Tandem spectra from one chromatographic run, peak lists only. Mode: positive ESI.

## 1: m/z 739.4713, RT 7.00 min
#Mass,rel. int.
739.4604,1000
612.3583,325
415.2576,94
613.3592,94
433.2482,86
534.8875,86
166.0277,79
442.8456,79
588.0173,77
291.1904,76
635.8744,76
737.4940,74
616.3527,70
603.3036,69
288.1620,67
149.0200,66
530.2302,66
612.4652,65

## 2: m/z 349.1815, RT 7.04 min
#Mass,rel. int.
349.1771,1000
307.1456,86
270.3149,79
302.8840,77
120.0793,76
217.1165,76
235.1331,74
287.2376,74
281.8892,73
307.2642,73
303.8963,68
347.2766,65
306.7376,63
320.8998,62
273.1594,60
285.8764,60
338.0551,60
347.1802,60

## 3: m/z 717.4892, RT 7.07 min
#Mass,rel. int.
297.2164,1000
180.1031,780
228.1586,780
100.1121,770
470.3223,633
325.2049,623
198.1124,597
326.2165,445
198.1527,372
443.2607,372
204.1795,351
238.1886,351
221.1780,325
225.1545,325
436.3026,314
167.1350,304
647.1871,304
591.4108,298

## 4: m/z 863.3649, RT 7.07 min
#Mass,rel. int.
519.1545,1000
396.1281,923
777.2786,869
792.3195,846
261.0626,792
791.2859,747
861.3279,704
725.3712,682
631.3060,648
273.0703,637
589.7517,627
483.7743,616
317.1420,605
767.3823,605
460.1506,594
326.9101,583
402.1044,583
754.2935,583

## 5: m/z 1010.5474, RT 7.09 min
#Mass,rel. int.
1010.5373,1000
244.1305,980
361.2252,392
421.1983,368
730.3853,221
767.4092,215
245.1359,152
329.2086,148
731.3900,129
422.1919,124
248.1647,115
323.1830,115
486.2645,100
729.3824,100
362.2229,97
768.4173,97
484.2499,90
590.3505,90

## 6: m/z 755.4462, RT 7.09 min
#Mass,rel. int.
755.4376,1000
628.3312,204
629.3461,129
531.2900,100
293.1537,81
187.1481,76
217.1281,73
266.1359,72
706.8572,70
532.3595,69
255.1568,66
690.8414,66
433.1493,64
616.8329,64
661.4115,64
722.8799,62
267.2800,61
552.8411,61

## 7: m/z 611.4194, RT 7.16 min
#Mass,rel. int.
611.4105,1000
383.2017,79
497.2586,67
408.1618,58
609.3770,47
132.9881,45
226.9601,45
350.1756,43
497.3251,42
420.4731,40
244.1323,39
201.1028,38
414.2318,38
453.1673,38
566.1217,38
465.3143,38
572.1423,38
120.9818,37

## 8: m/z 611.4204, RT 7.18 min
#Mass,rel. int.
611.4138,1000
177.1222,79
404.1430,71
323.2468,70
516.2596,69
256.9534,63
151.0512,61
333.0641,61
123.9398,60
306.1734,60
576.2873,60
210.1179,57
215.0686,57
475.3067,57
507.8332,57
551.3734,57
284.3267,54
558.7587,54

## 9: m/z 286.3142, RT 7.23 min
#Mass,rel. int.
286.3108,1000
284.3302,320
167.0474,71
239.1724,66
218.0145,65
258.9923,64
208.8277,60
244.2315,60
251.9273,59
224.8916,58
269.3075,55
283.7297,53
284.2907,53
189.0861,52
145.1005,49
268.3010,49
284.1858,49
204.8853,45

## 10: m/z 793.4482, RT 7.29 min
#Mass,rel. int.
244.1284,1000
551.3204,831
550.3121,734
255.1124,578
413.2354,532
245.1421,442
363.1272,428
790.3988,428
713.2808,409
737.2971,364
237.1085,344
170.0292,338
196.1322,338
623.7723,331
756.7550,331
775.4407,331
228.1628,318
406.0691,312

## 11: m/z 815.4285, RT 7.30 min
#Mass,rel. int.
813.3697,1000
727.2964,213
579.2471,70
455.2367,59
554.2857,58
603.2845,58
794.5281,56
455.0966,52
728.2964,51
561.2020,48
813.5694,46
740.1750,45
113.0405,44
607.1918,44
629.3970,44
709.2883,44
788.7433,44
311.1641,43

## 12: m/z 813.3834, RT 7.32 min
#Mass,rel. int.
727.2946,1000
665.3191,374
728.2979,322
363.1372,249
589.2994,243
781.3572,232
580.2471,220
729.2978,211
579.2396,209
449.1992,182
586.2217,171
795.3509,169
554.2905,167
582.2545,167
666.3182,167
667.3127,167
451.2028,159
532.2410,159

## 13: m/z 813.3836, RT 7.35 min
#Mass,rel. int.
727.2958,1000
728.3006,389
665.3185,371
781.3453,342
586.2213,299
579.2528,285
782.3439,256
532.2540,240
737.3618,236
633.2820,234
666.3230,228
438.1636,221
763.3270,180
783.3679,178
682.2726,160
713.2703,158
795.3740,150
363.1371,145

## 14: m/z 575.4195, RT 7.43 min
#Mass,rel. int.
392.2796,1000
244.0825,967
157.0761,833
197.1316,833
268.9911,800
494.2716,783
279.1524,767
445.2369,767
573.2660,750
439.8609,733
462.8146,733
517.7480,717
226.9591,700
463.3294,700
350.8985,683
382.8330,683
527.8414,683
573.7382,683

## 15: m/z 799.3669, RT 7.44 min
#Mass,rel. int.
799.3579,1000
713.2822,154
602.6990,51
714.2882,50
565.2365,45
705.7471,43
507.6581,42
457.1845,42
716.1858,41
276.1512,40
573.2286,40
781.3425,40
165.0857,40
435.1943,39
566.2346,38
768.3410,37
197.0227,37
424.1462,37

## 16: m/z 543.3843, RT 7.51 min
#Mass,rel. int.
511.3553,1000
512.3549,679
234.1058,648
203.0833,612
513.3709,398
482.3450,357
510.5049,337
167.1017,306
443.1983,306
223.0749,291
358.2704,291
489.4824,291
242.1090,276
276.1610,271
492.7728,271
202.1116,265
274.1273,260
510.0014,260

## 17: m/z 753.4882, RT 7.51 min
#Mass,rel. int.
626.3838,1000
627.3794,553
234.1136,421
401.2312,345
628.3677,335
690.3920,315
639.4058,294
187.0801,289
416.2800,289
111.0833,284
706.7465,284
749.3879,284
267.2411,279
119.0868,274
316.2179,274
458.1551,274
325.8784,249
415.2527,249

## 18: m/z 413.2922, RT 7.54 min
#Mass,rel. int.
367.2730,1000
309.2375,813
233.1232,800
313.2448,787
213.1405,733
232.0911,720
126.0536,707
342.9875,666
324.2349,653
368.2123,626
276.9274,613
303.1577,613
342.9580,613
397.2878,613
267.1631,600
384.3338,600
336.8595,573
381.2537,573

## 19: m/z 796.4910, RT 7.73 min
#Mass,rel. int.
796.4839,1000
226.9499,197
713.3486,134
714.1888,129
303.1401,127
700.8163,127
362.1570,122
303.1921,118
376.3106,109
373.2321,107
374.3064,104
420.1707,104
734.4250,104
236.1503,102
252.9140,102
292.3636,102
475.2452,102
713.2916,102

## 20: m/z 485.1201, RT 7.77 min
#Mass,rel. int.
448.2110,1000
482.3082,1000
219.1358,934
326.1873,934
302.8424,885
362.2595,885
226.9530,853
447.0614,803
220.9515,787
312.8715,787
347.8331,787
419.1777,787
280.8842,771
441.2896,771
131.8733,754
156.0401,754
159.0077,738
384.8646,738

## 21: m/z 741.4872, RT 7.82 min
#Mass,rel. int.
614.3737,1000
615.3822,713
739.4498,408
426.0450,376
518.3448,376
688.8016,370
591.2990,363
738.8693,363
361.2745,350
641.8605,350
332.8851,318
610.7816,318
168.1011,312
220.0947,312
450.7967,306
453.1747,306
106.0626,300
245.1389,300

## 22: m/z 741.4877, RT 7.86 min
#Mass,rel. int.
741.4775,1000
614.3768,408
615.3793,151
616.3770,50
290.1692,44
627.4128,27
517.3237,24
739.4547,24
739.3806,23
265.1857,23
288.9234,23
620.7598,22
345.2805,22
710.4291,22
254.1630,21
220.1048,21
505.2873,21
367.1669,20

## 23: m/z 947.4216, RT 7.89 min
#Mass,rel. int.
947.4109,1000
863.3237,138
943.9755,112
624.1759,106
716.2390,106
503.3711,103
195.1053,101
267.2412,97
704.2885,97
916.4865,94
848.5396,92
664.7023,90
702.7523,87
943.1225,87
799.3613,85
799.4795,85
870.2851,85
190.1251,83

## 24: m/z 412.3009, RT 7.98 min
#Mass,rel. int.
376.3185,1000
377.3240,206
353.2736,97
381.7122,97
141.1646,90
381.3273,85
170.0190,83
251.2709,80
207.1022,78
371.8723,78
373.9555,78
210.1205,75
370.8828,75
230.1575,73
356.8363,73
377.0563,73
379.9915,73
347.0576,71

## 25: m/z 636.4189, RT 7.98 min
#Mass,rel. int.
394.2184,1000
395.2181,827
634.4610,673
297.1670,549
380.2418,470
633.4492,431
226.9530,376
362.9168,371
381.2474,361
606.4127,332
123.0372,282
371.3352,282
283.1570,277
495.2981,272
105.0669,262
338.1866,258
488.3687,258
408.8133,253

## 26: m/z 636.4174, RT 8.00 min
#Mass,rel. int.
394.2172,1000
297.1662,508
633.4506,502
362.9210,317
395.2201,314
380.2348,290
430.9083,263
298.1693,229
149.0979,208
634.4641,208
226.9424,194
381.2456,191
419.2083,191
634.4441,188
176.0665,181
309.1576,181
380.2024,174
308.2029,171

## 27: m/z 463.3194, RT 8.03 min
#Mass,rel. int.
463.3129,1000
353.2635,134
401.2187,96
423.8381,96
249.1959,92
460.8167,91
221.0993,88
365.8745,86
288.9262,77
424.8396,77
460.2802,77
225.1454,74
290.9257,73
324.8871,72
451.0550,69
416.3120,67
447.3850,67
303.1158,66

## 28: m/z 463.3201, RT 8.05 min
#Mass,rel. int.
463.3133,1000
353.2572,168
431.2869,103
366.3237,100
353.3218,93
294.6821,87
221.1199,83
368.6932,67
338.8820,64
445.2951,62
121.0363,61
460.2784,61
423.7274,59
460.3400,58
453.2472,56
219.0972,55
345.2280,55
367.1547,54

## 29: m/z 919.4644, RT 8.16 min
#Mass,rel. int.
789.9896,1000
453.9644,943
822.5988,929
875.4581,929
877.4626,843
462.2367,829
289.0856,786
790.1310,786
790.7745,786
847.6813,771
789.5045,757
161.9424,743
214.1587,743
407.1370,743
158.9625,729
819.7014,729
230.1274,714
503.2681,714

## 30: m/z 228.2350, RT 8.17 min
#Mass,rel. int.
228.2315,1000
210.2216,112
186.9547,67
189.1247,65
109.0995,60
170.0191,59
144.0501,57
141.9557,54
191.1085,54
226.1563,53
173.9919,47
191.1446,46
101.0003,45
163.9368,45
180.9837,44
220.9901,43
224.1255,40
184.8897,39

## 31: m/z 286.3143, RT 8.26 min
#Mass,rel. int.
284.3313,1000
187.0825,636
245.1281,636
262.1440,616
116.0760,515
237.8752,515
155.1065,505
173.0425,485
106.0832,444
176.1087,444
232.9314,434
243.1347,414
284.2025,414
284.2902,404
208.9046,394
265.9047,394
229.8675,384
220.9289,283

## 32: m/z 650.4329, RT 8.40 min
#Mass,rel. int.
337.2338,1000
394.2187,727
647.4281,472
298.1742,408
338.2329,336
394.2545,323
162.0614,260
297.1667,251
612.3575,238
220.1091,234
403.0629,230
328.8743,221
438.2342,221
390.2715,217
550.2889,200
585.7711,196
227.0909,191
312.8749,191

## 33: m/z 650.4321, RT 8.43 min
#Mass,rel. int.
650.4250,1000
394.2194,182
297.1643,160
647.4243,123
394.2511,98
648.4307,82
395.2259,71
585.8196,67
255.0807,60
286.2534,58
561.3583,57
437.2434,55
562.3962,55
158.9620,54
293.1777,54
362.9266,53
487.2831,53
337.2287,51

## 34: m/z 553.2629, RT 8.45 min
#Mass,rel. int.
553.2547,1000
249.1364,118
439.8148,106
477.7870,104
192.9842,102
471.2793,102
349.2673,100
551.3553,100
541.1204,96
327.2018,94
354.2169,90
441.2908,90
465.2153,90
510.9815,88
451.4443,86
440.1571,84
288.9197,82
437.0892,82

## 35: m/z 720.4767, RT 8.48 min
#Mass,rel. int.
380.2101,1000
382.8249,663
226.9499,602
496.5792,602
518.3546,590
664.7681,554
513.8737,542
538.2488,542
652.2399,542
310.9029,530
394.2329,530
373.1705,506
284.1526,494
381.9258,494
419.0780,494
450.8480,482
553.2427,482
711.0805,470

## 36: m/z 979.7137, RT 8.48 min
#Mass,rel. int.
553.2552,1000
554.2590,749
569.3173,103
430.9110,97
632.4816,95
502.9105,93
458.8578,90
979.7214,89
523.4011,87
226.9482,85
288.9214,82
715.3859,82
898.4208,82
923.9658,82
336.1544,79
670.7753,75
638.3616,74
796.2284,74

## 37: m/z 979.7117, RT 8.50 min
#Mass,rel. int.
553.2546,1000
554.2603,299
555.2587,151
555.3154,102
871.1817,71
914.8703,71
624.7813,68
288.9193,67
580.3109,66
909.5923,66
638.9847,62
955.3537,62
902.2480,61
552.7047,60
712.7261,60
474.8152,58
919.8918,58
226.9485,56

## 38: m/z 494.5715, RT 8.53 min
#Mass,rel. int.
288.9228,1000
431.2165,800
382.2874,772
455.3299,772
475.1754,772
370.8976,728
417.8279,671
447.3806,643
242.2789,629
270.3209,614
365.2654,614
220.9305,572
226.9490,572
358.1492,572
424.8095,557
361.7705,514
491.0460,514
450.8449,486

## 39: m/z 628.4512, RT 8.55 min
#Mass,rel. int.
610.4302,1000
628.4432,942
611.4337,371
358.2216,346
592.4216,223
179.1779,143
612.4392,140
109.1012,119
593.4205,119
304.2607,113
235.2079,101
217.1955,94
158.9648,73
305.2679,68
207.2158,66
350.2623,65
594.4122,61
197.1882,55

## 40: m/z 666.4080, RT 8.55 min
#Mass,rel. int.
596.3383,1000
535.7213,902
395.8824,852
350.8496,836
566.7319,836
601.3891,803
158.9635,787
355.0786,787
204.1708,754
394.2368,738
663.4753,738
248.1632,721
578.7732,705
398.9018,688
226.9492,672
266.0740,672
332.8854,672
664.4391,639

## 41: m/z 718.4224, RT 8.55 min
#Mass,rel. int.
650.4232,1000
651.4248,490
283.1534,306
380.2013,183
226.9618,135
652.4333,113
550.8162,102
225.0319,100
428.0278,100
408.2698,97
617.3663,95
289.1428,92
561.2867,86
650.5556,84
664.3677,84
147.0465,81
223.1638,81
305.1427,81

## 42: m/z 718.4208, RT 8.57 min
#Mass,rel. int.
650.4188,1000
651.4250,214
380.1960,174
652.4205,144
381.2021,126
276.8520,121
301.1745,113
362.8878,112
647.7887,112
551.2220,108
576.2997,104
227.9521,102
333.7098,99
235.1325,97
279.0918,95
446.9471,93
703.4574,90
408.2895,88

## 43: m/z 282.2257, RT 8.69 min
#Mass,rel. int.
282.2219,1000
134.0967,245
109.0661,53
265.2598,53
239.0741,49
149.0201,48
202.0803,46
155.1586,44
212.1405,43
135.1069,42
269.2031,41
119.0867,40
211.1313,40
220.9395,40
226.1051,40
164.0641,39
242.2543,39
254.2514,39

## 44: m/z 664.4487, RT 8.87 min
#Mass,rel. int.
664.4388,1000
394.2192,190
297.1688,114
408.2678,50
311.2207,48
522.3419,43
176.0673,41
661.4538,34
523.3399,33
395.2223,27
662.4523,23
298.1631,22
450.2421,22
390.2692,20
226.9528,19
353.1423,19
607.9178,19
154.0845,18

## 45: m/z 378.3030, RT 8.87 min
#Mass,rel. int.
378.2979,1000
313.2057,113
354.2390,83
242.1458,77
314.2082,72
261.1621,69
376.2294,69
321.1419,61
104.9159,57
296.3004,57
220.0322,53
295.1976,52
375.2186,52
158.9674,50

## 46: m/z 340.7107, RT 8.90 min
#Mass,rel. int.
332.2012,1000
338.3400,626
246.0636,585
126.0909,565
331.6988,544
172.0275,469
320.7140,435
289.1664,408
213.1199,395
322.6988,395
144.1072,381
169.0056,374
204.1111,374
298.1361,374
190.0409,367
236.2114,367
314.1327,367
286.2968,361

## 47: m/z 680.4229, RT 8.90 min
#Mass,rel. int.
680.4130,1000
410.1832,87
466.4951,69
609.2778,57
677.4878,57
230.9249,56
401.4499,55
267.1757,50
392.9337,49
255.7324,48
161.1151,45
212.9862,45
294.1050,45
573.3752,44
466.2157,43
487.7571,43
664.4189,40
201.9501,39

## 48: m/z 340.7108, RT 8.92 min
#Mass,rel. int.
210.0453,1000
115.0733,884
244.1444,779
222.1245,726
268.1166,663
264.1781,652
322.2305,652
143.1058,631
193.0919,621
312.6950,621
172.0278,611
332.7002,611
256.0507,600
217.0692,589
233.1410,589
313.2056,589
332.2011,589
115.0896,579

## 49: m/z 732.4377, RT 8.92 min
#Mass,rel. int.
664.4382,1000
665.4399,491
666.4427,117
394.2190,109
297.1663,102
176.0710,39
667.4399,34
522.3439,34
408.2720,33
409.2691,33

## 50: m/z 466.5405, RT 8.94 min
#Mass,rel. int.
466.5340,1000
214.2574,61
231.9998,61
311.3380,57
269.2814,52
341.7091,52
242.2820,50
148.9763,49
95.0847,48
341.2089,44
336.6873,43
450.8013,43
123.1122,41
270.3210,40
337.3193,40
445.2279,40
464.3738,40
340.7072,37

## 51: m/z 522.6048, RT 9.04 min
#Mass,rel. int.
270.3162,1000
263.1283,775
410.2435,764
237.1089,708
396.2396,708
250.1555,652
520.9913,629
268.2964,607
340.7061,607
384.8375,573
165.9793,562
200.9843,562
271.3243,562
358.1273,562
520.4191,562
253.8774,551
483.2847,506
192.9346,494

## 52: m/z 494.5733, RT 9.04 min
#Mass,rel. int.
494.5667,1000
288.9256,94
226.9481,72
354.3670,52
295.2056,50
492.5874,50
228.1030,48
242.2825,48
306.2882,48
212.1103,44
222.9353,43
267.9771,43
286.2535,43
492.3666,42
207.1424,41
214.0947,41
370.8562,39
489.7688,37

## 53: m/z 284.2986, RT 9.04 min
#Mass,rel. int.
284.2951,1000
216.9347,86
151.1465,69
223.1374,64
267.2705,61
282.2202,61
102.0894,60
156.0899,58
268.2922,58
282.1734,56
243.1352,52
162.9750,48
220.9339,48

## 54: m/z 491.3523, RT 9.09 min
#Mass,rel. int.
288.9159,1000
220.9349,867
271.3300,513
254.1595,487
424.8920,478
371.2085,460
307.8503,442
420.8647,442
460.7784,434
242.3039,425
489.2981,425
207.1164,381
216.9198,372
192.0784,363
356.9152,345
447.3137,345
488.5929,345
218.9236,327

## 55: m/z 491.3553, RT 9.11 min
#Mass,rel. int.
288.9184,1000
225.1156,457
488.2912,400
421.2893,393
203.0207,386
220.9306,350
194.9439,343
421.2566,336
369.2592,329
376.8127,329
489.3278,300
258.9796,286
434.2475,286
461.1971,286
403.8863,271
443.2020,271
362.1949,264
455.3897,264

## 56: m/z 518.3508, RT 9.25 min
#Mass,rel. int.
518.3431,1000
276.0841,784
270.3134,482
516.3632,482
493.7794,475
179.0526,425
292.8942,388
190.0477,381
222.1568,381
448.8001,381
103.0021,374
226.9525,360
381.2799,345
253.0529,338
515.3712,331
249.1013,324
251.1347,324
497.6968,317

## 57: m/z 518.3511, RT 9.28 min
#Mass,rel. int.
270.3167,1000
444.1916,520
226.9500,458
518.3457,424
246.8608,345
439.9901,266
474.1179,260
515.3453,254
516.4062,254
390.1143,243
399.2997,243
278.1323,237
382.9224,237
201.8569,232
479.3544,232
500.3565,232
516.3638,232
461.2315,220

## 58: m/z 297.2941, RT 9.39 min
#Mass,rel. int.
256.2633,1000
257.2652,128
158.9635,127
141.0464,85
125.0589,80
184.8876,66
279.2154,63
221.1704,62
279.1921,57
219.1387,53
258.2724,52
141.1268,51
252.8792,51
110.1016,49
250.9428,47

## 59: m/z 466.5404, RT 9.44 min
#Mass,rel. int.
466.5345,1000
226.9528,37
214.2487,31
452.5525,31
461.3893,30
436.8350,27
242.2831,27
386.8345,27
269.8598,26
421.3545,26
430.9480,26
448.3832,25
462.9382,25
239.1601,25
273.1392,25
355.2436,24
447.3470,24
260.8856,23

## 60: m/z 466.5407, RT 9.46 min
#Mass,rel. int.
227.9642,1000
242.2927,845
234.0353,817
377.1833,690
447.1953,662
214.2603,648
301.2162,648
463.2763,620
399.9636,605
224.0208,592
459.7488,577
412.1313,549
188.8972,507
301.1367,507
398.8260,493

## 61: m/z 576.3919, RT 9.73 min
#Mass,rel. int.
576.3859,1000
226.9496,113
574.4115,105
573.3862,98
442.8694,77
538.9468,67
565.4114,67
380.7835,65
574.3514,64
320.1871,59
573.3298,57
573.4441,57
573.2520,54
573.9084,53
422.3975,52
462.8189,52
526.8588,51
266.1685,50

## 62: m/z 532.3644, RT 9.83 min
#Mass,rel. int.
226.9500,1000
530.3846,609
232.1301,444
284.8169,429
465.2964,421
452.4889,414
265.1656,406
529.3723,399
254.1402,383
418.0435,346
158.0202,339
384.0835,339
530.5649,339
282.9792,323
377.2265,323
224.8856,308
430.9190,308
377.3187,301

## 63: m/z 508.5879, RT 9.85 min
#Mass,rel. int.
331.2243,1000
243.9578,831
306.9041,789
184.8921,775
304.8924,733
505.7530,704
506.5623,704
372.9012,676
467.1745,676
373.2011,662
282.2766,648
376.9052,634
256.2928,620
283.1935,620
284.3401,620
420.1175,606
453.7982,591
306.9463,578

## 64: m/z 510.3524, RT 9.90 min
#Mass,rel. int.
508.5790,1000
510.3448,442
507.5617,62
133.1011,50
329.1846,47
362.9414,44
508.7664,44
302.9460,43
355.2475,43
500.8542,43
412.3054,41
257.3040,40
415.7680,40
462.8098,39
370.9093,39
208.0913,38
424.2193,38
469.3582,38

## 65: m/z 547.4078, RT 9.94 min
#Mass,rel. int.
305.1361,1000
193.0125,444
545.3683,226
435.2745,153
306.1417,147
195.0301,128
323.1534,124
544.3986,114
510.8599,106
277.1407,104
511.2738,104
385.3526,102
158.9624,98
194.0188,98
505.4401,90
482.2652,86
324.1451,81
165.0190,79

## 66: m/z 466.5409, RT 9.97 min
#Mass,rel. int.
336.1728,1000
271.3235,792
140.9211,750
184.8923,750
427.2296,750
138.0885,736
362.2215,723
423.2485,723
426.4236,708
242.2823,694
333.8232,681
215.2580,653
243.2808,653
214.2488,625
297.3052,625
163.1705,611
464.3699,611
235.1238,570

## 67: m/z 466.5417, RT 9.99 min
#Mass,rel. int.
466.5356,1000
341.2572,27
464.5333,26
270.3279,24
370.3618,24
427.2382,24
214.2548,23
463.3072,23
158.9701,23
243.2934,23
382.2219,21
255.9906,20
350.8762,20
242.2822,20
464.1301,19
463.5686,19
431.7630,18
226.9501,17

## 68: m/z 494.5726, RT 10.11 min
#Mass,rel. int.
494.5673,1000
226.9531,86
270.3159,52
492.5534,20
312.8052,20
471.7946,19
341.2909,19
220.9331,18
288.9213,18
362.9322,18
242.2841,17
271.3149,17
451.7964,17
402.6843,17
423.8107,17
158.9578,17
289.9158,17
323.0002,16

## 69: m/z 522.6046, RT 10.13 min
#Mass,rel. int.
522.5976,1000
270.3145,33
520.5792,17
133.0899,13
413.2639,13
320.8613,12
519.3347,12
388.8564,11
252.8807,10
330.8498,10
506.4437,10
499.8320,10
311.1632,9
363.1772,9
520.6237,9
184.8871,9
322.3778,9
362.1993,9

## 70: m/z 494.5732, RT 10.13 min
#Mass,rel. int.
494.5659,1000
226.9494,56
492.5545,47
413.2651,40
288.9207,32
362.9345,31
158.9702,22
492.3624,21
390.1738,21
305.1330,20
242.2881,19
414.2636,16
378.8147,15
489.8087,15
287.8824,15
378.3874,15
303.0401,14
359.0396,14

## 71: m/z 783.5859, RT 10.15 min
#Mass,rel. int.
393.2977,1000
413.2659,798
394.3050,431
395.3045,218
226.9517,130
301.1441,115
781.1835,104
158.9727,96
779.5162,96
414.2749,94
415.2726,87
386.2367,79
447.1586,79
110.0203,70
302.1434,68
378.8938,68
584.8570,68
282.1735,63

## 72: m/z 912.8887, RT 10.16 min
#Mass,rel. int.
522.5984,1000
523.6009,432
524.6016,117
174.9384,58
520.5737,51
226.9493,47
910.6396,40
362.9498,39
494.5555,39
701.8086,39
780.8167,39
909.6443,36
424.8969,35
158.9655,31
526.3159,31

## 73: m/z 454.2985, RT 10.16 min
#Mass,rel. int.
413.2663,1000
414.2703,530
452.4857,153
454.2924,121
256.2648,111
414.3173,99
452.3776,92
451.3756,90
320.8680,72
189.0345,69
121.0607,68
239.9062,67
385.2009,66
320.0237,60
452.3039,56
408.9950,55
415.2751,54
414.2180,51

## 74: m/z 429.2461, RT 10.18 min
#Mass,rel. int.
226.9511,1000
109.0993,255
427.3400,156
127.1105,146
429.2416,146
427.2938,110
394.3743,86
128.1155,84
412.3420,84
362.9238,82
391.2630,82
393.3727,79
91.0091,78
267.2767,76
149.0907,75
292.9220,75
426.3883,75
251.0658,73

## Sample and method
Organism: Cyanobacteria
MS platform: maXis
Preparation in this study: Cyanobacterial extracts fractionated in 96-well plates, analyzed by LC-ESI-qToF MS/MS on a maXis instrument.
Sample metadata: method: LC-ESI-qToF MS/MS, maXis
Study: Cyanobacteria
